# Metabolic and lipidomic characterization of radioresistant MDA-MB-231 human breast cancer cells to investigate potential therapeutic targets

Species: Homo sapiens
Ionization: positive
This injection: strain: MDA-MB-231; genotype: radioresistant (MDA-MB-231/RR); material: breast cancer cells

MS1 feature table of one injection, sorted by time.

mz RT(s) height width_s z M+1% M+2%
814.4 40 2.4e4 7 - - -
790.7 40 2.2e4 9 1 66 -
820.6 40 3.4e4 4 - - -
817.4 40 3.2e4 7 - - -
822.9 40 2.6e4 10 - - -
1039.3 40 2.1e4 5 - - -
721.2 40 2.1e4 12 - - -
701.7 40 2.0e4 6 - - -
1036.7 40 2.8e4 11 - - -
783.1 40 2.2e4 4 - - -
985.4 40 3.5e4 4 - - -
563.1 40 3.2e4 5 - - -
575.7 40 2.1e4 6 - - -
596.7 40 2.0e4 6 - - -
598.0 40 2.0e4 1 - - -
773.2 40 1.9e4 4 - - -
813.9 40 1.9e4 3 - - -
610.2 40 3.9e4 6 - - -
611.8 40 3.1e4 13 - - -
1008.8 40 2.8e4 3 - - -
598.7 40 2.3e4 15 - - -
777.8 40 2.2e4 5 - - -
784.9 40 3.3e4 7 - - -
808.6 40 2.4e4 9 - - -
625.7 40 2.4e4 7 - - -
762.4 40 3.5e4 7 - - -
815.2 40 3.4e4 4 - - -
686.1 40 2.8e4 5 - - -
799.7 40 2.6e4 4 - - -
590.9 40 2.5e4 6 - - -
614.9 40 2.4e4 1 - - -
1169.3 40 2.4e4 8 - - -
918.2 40 2.1e4 3 - - -
811.3 40 2.0e4 9 - - -
778.5 40 1.9e4 1 - - -
631.2 40 1.9e4 4 - - -
748.3 41 2.1e4 5 - - -
813.5 41 2.1e4 4 - - -
835.3 41 2.1e4 4 - - -
824.7 41 2.0e4 7 - - -
795.9 41 2.3e4 18 - - -
808.3 41 2.0e4 4 - - -
747.5 41 1.9e4 4 - - -
733.6 41 2.6e4 5 - - -
684.9 41 2.4e4 7 - - -
826.5 41 2.3e4 5 - - -
752.4 41 1.9e4 4 - - -
704.7 41 2.9e4 2 - - -
733.7 41 2.7e4 1 - - -
824.0 41 2.2e4 5 - - -
730.4 41 2.1e4 4 - - -
822.5 41 2.0e4 5 - - -
987.3 41 1.9e4 9 - - -
734.5 41 2.9e4 5 - - -
622.9 41 2.3e4 2 - - -
639.2 41 2.2e4 16 - - -
522.4 41 2.1e4 8 - - -
773.0 41 2.1e4 5 1 75 -
1157.5 41 2.0e4 1 - - -
614.5 41 2.0e4 2 - - -
824.1 41 2.0e4 1 - - -
617.1 41 1.9e4 6 - - -
613.1 41 2.8e4 6 - - -
812.8 41 2.0e4 3 - - -
821.5 41 2.6e4 7 - - -
508.7 41 2.4e4 7 - - -
791.1 41 2.0e4 5 1 76 -
943.9 41 1.9e4 2 - - -
746.5 41 2.7e4 6 - - -
796.1 41 2.5e4 6 - - -
485.1 41 2.5e4 2 - - -
748.4 41 2.4e4 7 1 58 -
609.3 42 3.3e4 3 - - -
831.9 42 2.9e4 12 - - -
1033.8 42 2.4e4 1 - - -
776.5 42 2.0e4 3 - - -
1072.6 42 2.0e4 5 - - -
733.8 42 1.9e4 1 - - -
794.4 42 1.9e4 7 - - -
621.1 42 1.9e4 9 - - -
1035.3 42 3.0e4 2 - - -
782.5 42 2.8e4 5 - - -
798.3 42 2.8e4 9 - - -
671.2 42 2.2e4 9 - - -
750.2 42 2.0e4 13 - - -
791.7 42 1.9e4 2 - - -
758.6 42 3.7e4 6 - - -
586.4 42 2.6e4 3 - - -
828.6 42 2.1e4 13 - - -
614.9 42 2.9e4 4 1 50 -
985.1 42 2.8e4 4 - - -
625.1 42 2.8e4 7 - - -
703.3 42 2.7e4 10 - - -
684.0 42 2.5e4 5 - - -
797.9 42 2.5e4 3 - - -
830.6 42 2.1e4 2 - - -
615.3 42 2.1e4 1 - - -
851.2 42 1.9e4 3 - - -
896.2 42 3.6e4 5 - - -
895.6 42 3.5e4 12 - - -
685.1 42 2.4e4 13 - - -
795.8 42 2.1e4 1 - - -
646.6 42 1.9e4 1 - - -
1036.2 42 3.1e4 11 - - -
627.3 42 2.7e4 7 - - -
746.4 42 2.6e4 3 - - -
796.3 42 2.6e4 3 - - -
831.2 42 2.4e4 11 - - -
630.9 42 2.2e4 9 - - -
686.5 42 2.1e4 4 - - -
825.3 42 2.0e4 5 - - -
825.9 42 1.9e4 7 - - -
733.2 42 1.9e4 2 - - -
827.8 42 1.9e4 3 - - -
578.5 42 3.8e4 9 - - -
799.1 42 3.1e4 11 - - -
614.8 42 2.5e4 7 - - -
687.3 42 2.4e4 9 - - -
687.9 42 2.3e4 6 - - -
537.1 42 1.9e4 4 - - -
792.2 42 1.9e4 10 - - -
642.8 42 1.8e4 11 - - -
759.3 42 3.4e4 11 - - -
775.1 42 2.9e4 7 1 55 -
1014.5 42 2.8e4 7 1 50 -
1041.2 42 2.4e4 3 1 83 -
583.0 42 2.1e4 10 - - -
840.8 42 2.0e4 6 - - -
676.3 42 1.9e4 8 - - -
811.4 42 1.9e4 7 - - -
814.4 43 2.8e4 5 - - -
703.4 43 2.6e4 12 - - -
825.5 43 2.1e4 4 - - -
596.0 43 2.3e4 1 - - -
1042.9 43 2.2e4 3 - - -
639.0 43 2.1e4 9 - - -
824.6 43 2.0e4 6 - - -
769.4 43 1.9e4 6 - - -
504.6 43 1.9e4 2 - - -
684.4 43 1.9e4 2 - - -
532.1 43 3.6e4 5 - - -
611.2 43 3.5e4 2 - - -
622.9 43 2.8e4 2 - - -
897.9 43 2.5e4 1 - - -
1037.5 43 2.2e4 6 - - -
834.7 43 2.5e4 7 - - -
563.5 43 2.5e4 1 - - -
842.9 43 2.3e4 2 - - -
613.3 43 2.0e4 1 - - -
734.0 43 1.9e4 2 - - -
795.6 43 1.9e4 1 - - -
809.7 43 1.9e4 8 - - -
772.3 43 1.9e4 3 - - -
563.2 43 3.4e4 13 - - -
606.9 43 2.4e4 9 - - -
768.4 43 2.3e4 2 - - -
671.3 43 2.1e4 5 - - -
823.8 43 2.0e4 3 - - -
576.5 43 3.1e4 6 - - -
822.2 43 2.2e4 7 - - -
584.3 43 2.2e4 4 - - -
826.3 43 1.9e4 5 - - -
684.1 43 2.8e4 3 - - -
522.8 43 2.4e4 16 - - -
626.4 43 2.4e4 12 - - -
733.4 43 2.3e4 3 - - -
782.7 43 2.3e4 3 - - -
776.3 43 2.1e4 7 - - -
686.1 43 2.1e4 10 - - -
675.9 43 2.0e4 2 - - -
533.2 43 1.9e4 6 - - -
985.4 43 3.1e4 2 - - -
626.8 43 2.9e4 6 - - -
592.0 43 2.6e4 9 - - -
806.3 43 2.4e4 10 - - -
706.5 43 2.2e4 4 - - -
1168.6 43 2.1e4 7 - - -
627.9 43 2.1e4 5 - - -
718.4 43 2.0e4 11 - - -
1037.1 44 2.9e4 3 - - -
748.5 44 2.7e4 2 - - -
564.7 44 1.9e4 3 - - -
814.1 44 1.9e4 3 - - -
793.3 44 1.9e4 3 - - -
641.4 44 2.9e4 3 - - -
626.6 44 2.1e4 1 - - -
1054.9 44 2.1e4 1 - - -
758.9 44 3.4e4 11 - - -
584.6 44 2.8e4 2 - - -
789.9 44 2.6e4 6 - - -
986.3 44 2.1e4 10 - - -
762.0 44 3.4e4 1 1 48 -
784.5 44 3.0e4 2 - - -
1035.5 44 2.9e4 4 - - -
774.6 44 2.8e4 6 - - -
685.9 44 2.7e4 3 - - -
606.6 44 2.3e4 7 - - -
616.9 44 2.1e4 3 - - -
628.5 44 2.0e4 2 - - -
718.1 44 1.9e4 2 - - -
